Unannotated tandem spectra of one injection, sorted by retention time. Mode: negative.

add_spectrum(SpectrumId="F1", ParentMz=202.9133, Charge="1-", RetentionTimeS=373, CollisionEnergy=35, peaks=[(44.9978,892),(59.0135,936),(74.9904,830),(75.0049,999),(84.9841,752),(158.1593,745)])

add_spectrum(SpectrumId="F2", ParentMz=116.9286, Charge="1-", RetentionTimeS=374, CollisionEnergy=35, peaks=[(59.0134,20),(71.0498,41),(73.0290,81),(99.9252,999),(116.9279,571)])

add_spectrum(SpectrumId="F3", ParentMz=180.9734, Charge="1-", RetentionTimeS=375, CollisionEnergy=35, peaks=[(44.9977,999),(49.0035,290),(68.9953,69),(90.9040,30),(92.9195,196),(92.9932,439),(112.9850,59),(136.9829,165)])

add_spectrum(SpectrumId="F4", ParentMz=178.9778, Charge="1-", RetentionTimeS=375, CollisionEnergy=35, peaks=[(44.9977,999),(47.0078,204),(52.9133,27),(68.9953,96),(90.9976,427),(92.9952,133),(94.9926,48),(134.9872,265)])

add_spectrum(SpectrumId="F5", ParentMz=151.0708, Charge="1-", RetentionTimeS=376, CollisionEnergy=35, peaks=[(44.9978,40),(65.9914,38),(86.0509,318),(88.0665,999),(106.0769,720),(107.0499,38),(111.8880,34),(115.0440,34),(126.0616,33),(151.0701,115)])

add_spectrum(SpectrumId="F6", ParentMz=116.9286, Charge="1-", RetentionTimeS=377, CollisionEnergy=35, peaks=[(71.0498,37),(73.0290,93),(99.9252,999),(116.9279,586)])

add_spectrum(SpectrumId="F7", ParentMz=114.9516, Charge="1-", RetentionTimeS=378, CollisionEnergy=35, peaks=[(41.9981,147),(44.9977,326),(47.0020,277),(68.9953,603),(71.0137,95),(80.1028,92),(97.9308,717),(103.0749,81),(109.0537,104),(114.9510,999)])

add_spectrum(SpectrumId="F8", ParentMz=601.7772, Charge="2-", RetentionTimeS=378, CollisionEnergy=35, peaks=[(131.0823,43),(166.0618,203),(184.0723,300),(202.0829,104),(491.2250,84),(554.2676,60),(592.7698,250),(593.2714,47),(601.7750,999),(983.4542,51)])

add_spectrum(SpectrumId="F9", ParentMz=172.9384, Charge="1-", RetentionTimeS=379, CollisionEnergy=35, peaks=[(79.9569,117),(93.0340,999)])

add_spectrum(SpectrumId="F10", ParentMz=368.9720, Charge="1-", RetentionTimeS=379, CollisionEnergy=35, peaks=[(79.9569,55),(93.0341,369),(172.9906,999)])

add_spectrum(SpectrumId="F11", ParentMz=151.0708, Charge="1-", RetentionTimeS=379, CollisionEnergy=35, peaks=[(44.0114,35),(44.9978,46),(58.9490,37),(86.0509,424),(88.0665,999),(92.0261,45),(106.0770,745),(141.1730,41),(151.0702,121)])

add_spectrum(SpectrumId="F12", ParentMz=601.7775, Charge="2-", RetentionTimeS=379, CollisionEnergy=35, peaks=[(166.0618,725),(173.1040,142),(178.2988,157),(184.0723,999),(185.0757,178),(202.0829,344),(491.7263,271),(593.2716,998),(593.7725,381),(603.2792,183)])

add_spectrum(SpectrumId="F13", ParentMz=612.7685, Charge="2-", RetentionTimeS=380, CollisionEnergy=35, peaks=[(149.6078,62),(149.6175,90),(149.6277,78),(166.0613,130),(172.9905,57),(184.0718,242),(202.0823,109),(576.2491,116),(603.7609,203),(612.7653,999)])

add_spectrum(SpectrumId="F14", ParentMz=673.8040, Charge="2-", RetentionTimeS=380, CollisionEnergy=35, peaks=[(166.0618,46),(184.0723,164),(241.0938,43),(298.1151,37),(346.1359,52),(554.2676,46),(664.7969,165),(665.2972,64),(673.8012,999),(983.4548,42)])

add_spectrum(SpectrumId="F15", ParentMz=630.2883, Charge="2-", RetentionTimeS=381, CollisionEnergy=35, peaks=[(113.0353,45),(127.0509,88),(167.0457,47),(178.2963,53),(184.0722,61),(241.0937,169),(259.1039,59),(621.2809,174),(621.7821,48),(630.2859,999)])

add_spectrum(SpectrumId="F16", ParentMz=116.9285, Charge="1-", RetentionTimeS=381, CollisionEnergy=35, peaks=[(71.0498,25),(73.0290,98),(99.9252,999),(116.9279,592)])

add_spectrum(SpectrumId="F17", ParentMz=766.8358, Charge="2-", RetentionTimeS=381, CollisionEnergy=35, peaks=[(184.0718,139),(241.0931,84),(704.7908,72),(705.2927,61),(748.8233,61),(749.3234,61),(757.8278,362),(758.3294,363),(766.8331,999),(983.4556,69)])

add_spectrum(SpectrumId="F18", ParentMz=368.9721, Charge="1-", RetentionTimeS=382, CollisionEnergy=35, peaks=[(79.9569,54),(93.0340,337),(172.9906,999)])

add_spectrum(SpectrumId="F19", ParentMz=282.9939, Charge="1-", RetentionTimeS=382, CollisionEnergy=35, peaks=[(96.9405,205),(98.9562,520),(114.9510,999),(129.0550,182),(142.9458,486),(154.9459,164),(162.9873,128),(165.0029,127),(183.0134,93),(211.0082,185)])

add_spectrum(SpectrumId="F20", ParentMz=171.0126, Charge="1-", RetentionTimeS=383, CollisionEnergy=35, peaks=[(79.9569,875),(82.9617,108),(92.9952,99),(96.9409,119),(98.9563,268),(107.0497,355),(114.9510,999),(126.8804,113),(142.9461,164),(171.0114,279)])

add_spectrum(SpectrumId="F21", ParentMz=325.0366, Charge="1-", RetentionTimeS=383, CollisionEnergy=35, peaks=[(68.9953,26),(79.9568,86),(93.0340,638),(112.9850,42),(172.9905,999)])

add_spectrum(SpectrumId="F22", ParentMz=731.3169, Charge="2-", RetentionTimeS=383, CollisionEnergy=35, peaks=[(184.0724,157),(241.0939,79),(554.2684,64),(704.7936,84),(705.2940,65),(713.8017,91),(722.3112,308),(722.8121,293),(731.3157,999),(983.4573,67)])

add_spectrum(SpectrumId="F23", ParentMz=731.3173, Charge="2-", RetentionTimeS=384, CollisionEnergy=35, peaks=[(184.0724,391),(241.0939,195),(705.2948,224),(713.8076,164),(714.3028,254),(722.8124,999),(723.3131,525),(723.8145,206),(732.8193,639),(984.4597,154)])

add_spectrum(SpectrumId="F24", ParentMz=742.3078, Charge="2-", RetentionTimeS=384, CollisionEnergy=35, peaks=[(184.0723,89),(241.0936,42),(554.2673,42),(576.2493,108),(715.7833,44),(724.7926,71),(733.3004,262),(733.8013,232),(742.3051,999),(1005.4356,47)])

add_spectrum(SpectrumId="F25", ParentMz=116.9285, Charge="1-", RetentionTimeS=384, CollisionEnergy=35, peaks=[(71.0497,22),(73.0290,84),(99.9252,999),(116.9279,545)])

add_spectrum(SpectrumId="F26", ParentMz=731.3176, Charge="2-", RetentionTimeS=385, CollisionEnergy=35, peaks=[(178.2942,233),(184.0719,259),(241.0934,89),(705.7943,216),(714.3068,131),(714.8014,134),(723.3124,829),(723.8132,341),(732.8192,999),(733.3193,321)])

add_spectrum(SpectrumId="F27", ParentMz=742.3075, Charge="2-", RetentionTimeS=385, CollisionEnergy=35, peaks=[(149.6245,165),(184.0718,328),(576.2500,242),(716.2840,193),(724.7955,156),(725.2903,232),(733.8019,999),(734.3025,485),(734.7996,174),(1006.4388,174)])

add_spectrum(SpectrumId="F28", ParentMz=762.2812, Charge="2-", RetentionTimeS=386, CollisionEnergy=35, peaks=[(149.6133,163),(149.6234,207),(149.6331,133),(735.2637,214),(735.7637,200),(744.2681,541),(744.7696,503),(752.7773,166),(753.2733,999),(753.7745,953)])

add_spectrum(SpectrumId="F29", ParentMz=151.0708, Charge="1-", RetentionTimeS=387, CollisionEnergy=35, peaks=[(44.9978,44),(54.9987,36),(74.0648,36),(86.0508,363),(88.0665,999),(92.0263,45),(106.0769,681),(107.0495,34),(151.0700,97)])

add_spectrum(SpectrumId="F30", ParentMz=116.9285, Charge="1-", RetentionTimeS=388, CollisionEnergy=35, peaks=[(71.0498,26),(73.0290,77),(99.9252,999),(116.9279,548)])

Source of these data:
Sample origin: Homo sapiens
Mass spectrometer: Thermo Orbitrap Fusion Lumos Tribrid
Method: reversed-phase negative
Material: bone marrow serum
Treatment: CD19 CAR T cell therapy
Clinical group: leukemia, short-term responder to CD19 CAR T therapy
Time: day 28 after CAR T infusion
This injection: outcome: Short term responders
Dataset: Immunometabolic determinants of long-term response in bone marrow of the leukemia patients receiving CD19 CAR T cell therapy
